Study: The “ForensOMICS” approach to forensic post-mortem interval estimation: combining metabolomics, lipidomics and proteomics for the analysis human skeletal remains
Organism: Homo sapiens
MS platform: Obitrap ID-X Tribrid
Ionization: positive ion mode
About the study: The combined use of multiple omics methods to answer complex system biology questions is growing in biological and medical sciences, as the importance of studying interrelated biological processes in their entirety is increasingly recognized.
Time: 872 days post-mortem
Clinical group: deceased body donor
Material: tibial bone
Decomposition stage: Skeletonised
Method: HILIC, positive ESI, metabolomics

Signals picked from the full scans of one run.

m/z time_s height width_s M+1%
345.242 157 1.4e5 3 -
235.169 157 1.4e5 3 -
225.148 157 1.2e5 3 -
254.138 157 1.2e5 4 -
171.101 157 1.1e5 3 -
619.467 157 5.5e5 4 -
600.425 157 4.4e5 4 -
512.394 157 3.9e5 5 -
383.254 157 3.3e5 3 -
380.316 157 3.3e5 3 -
396.274 157 3.1e5 5 -
442.353 157 2.9e5 3 -
415.254 157 2.7e5 3 -
386.327 157 2.6e5 3 -
255.159 157 2.6e5 3 -
376.248 157 2.5e5 4 -
616.419 157 2.4e5 4 -
623.498 157 2.2e5 3 -
137.096 157 2.1e5 4 -
364.284 157 1.8e5 4 -
267.170 157 1.8e5 3 -
465.339 157 1.7e5 4 -
554.441 157 1.6e5 2 -
334.237 157 1.6e5 3 -
394.259 157 1.4e5 6 -
384.275 157 1.4e5 6 -
546.378 157 1.4e5 4 -
518.383 157 1.4e5 3 -
504.368 158 2.7e5 4 -
342.264 158 2.6e5 3 -
640.477 158 2.6e5 3 -
358.258 158 2.3e5 4 -
460.306 158 1.7e5 5 -
410.326 158 1.6e5 5 -
336.216 158 5.9e5 3 -
328.284 158 5.6e5 3 -
329.316 158 5.5e5 2 -
398.326 158 5.2e5 4 -
379.296 158 4.7e5 3 -
466.352 158 4.6e5 6 34
